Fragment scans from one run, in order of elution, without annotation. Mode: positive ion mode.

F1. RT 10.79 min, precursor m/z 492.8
95.2 (7)
113.1 (7)
284.6 (50)
285.6 (10)
302.6 (56)
303.6 (10)
326.6 (12)
344.7 (9)
367.7 (9)
443.6 (10)
456.8 (8)
474.8 (12)
475.7 (12)
492.8 (100)

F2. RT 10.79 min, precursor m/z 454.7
129.2 (35)
187.3 (38)
239.4 (37)
317.5 (28)
327.5 (47)
345.5 (40)
359.5 (48)
373.5 (29)
377.6 (37)
387.6 (55)
405.6 (100)
405.6 (37)
419.6 (56)
437.7 (54)

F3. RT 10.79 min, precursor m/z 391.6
127.2 (38)
137.2 (100)
143.2 (43)
151.2 (83)
165.3 (36)
179.3 (43)
183.3 (40)
187.3 (73)
201.3 (56)
215.3 (90)
329.5 (38)
343.5 (40)
361.6 (75)
375.6 (40)

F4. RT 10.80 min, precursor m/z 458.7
135.2 (27)
173.5 (47)
215.3 (44)
270.5 (49)
377.5 (34)
391.6 (30)
391.6 (34)
409.6 (62)
423.6 (32)
423.7 (28)
441.7 (34)
458.7 (44)
458.8 (83)
458.8 (100)

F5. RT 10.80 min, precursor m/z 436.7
83.1 (34)
285.4 (33)
299.5 (33)
327.5 (48)
341.5 (57)
345.5 (40)
359.5 (54)
369.5 (55)
387.6 (96)
401.6 (71)
401.6 (47)
405.6 (55)
419.6 (100)
436.7 (48)

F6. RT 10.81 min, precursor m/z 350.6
213.3 (32)
215.4 (32)
259.4 (16)
273.4 (22)
273.5 (15)
287.5 (20)
297.5 (41)
301.4 (18)
315.5 (100)
316.5 (22)
319.5 (22)
333.5 (19)
333.5 (43)
350.6 (43)

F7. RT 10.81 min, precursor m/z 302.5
57.1 (14)
81.2 (13)
95.2 (24)
97.2 (19)
109.2 (13)
111.2 (30)
123.2 (17)
133.2 (14)
135.3 (20)
189.4 (90)
207.4 (29)
235.4 (22)
253.4 (100)
302.6 (32)

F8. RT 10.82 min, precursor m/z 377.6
69.1 (81)
133.2 (38)
179.3 (35)
285.4 (38)
299.5 (52)
301.4 (33)
317.5 (35)
327.5 (32)
343.5 (31)
345.5 (61)
361.6 (32)
377.6 (100)
377.6 (38)
377.7 (45)

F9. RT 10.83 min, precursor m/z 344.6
95.2 (19)
107.2 (17)
109.2 (17)
121.2 (17)
123.2 (27)
151.2 (38)
231.4 (23)
249.4 (52)
259.4 (36)
277.5 (100)
295.5 (72)
309.5 (23)
313.5 (29)
327.5 (19)

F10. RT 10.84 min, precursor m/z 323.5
81.2 (80)
95.2 (33)
109.2 (46)
119.2 (27)
133.2 (26)
145.2 (38)
217.4 (33)
263.4 (37)
273.5 (100)
291.4 (32)
291.5 (70)
305.5 (64)
323.5 (28)
323.5 (44)

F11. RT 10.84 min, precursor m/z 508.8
69.1 (22)
83.1 (24)
121.2 (22)
173.5 (22)
431.6 (30)
441.6 (26)
441.7 (36)
459.7 (45)
459.7 (52)
473.7 (39)
473.7 (54)
491.7 (37)
491.8 (48)
508.9 (100)

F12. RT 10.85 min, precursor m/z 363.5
81.2 (26)
95.2 (33)
107.2 (29)
225.4 (31)
243.4 (28)
271.4 (36)
285.4 (38)
285.5 (28)
287.4 (36)
303.5 (41)
331.5 (53)
347.5 (29)
363.5 (53)
363.6 (100)

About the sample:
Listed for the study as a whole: Synechococcus, environmental samples
Acquired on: Orbitrap ID-X
Extract: PPL solid-phase extraction
Method: Orbitrap ID-X, positive mode, MS2
Study: DOM Interlab-LCMS 2021 - lab13
MassIVE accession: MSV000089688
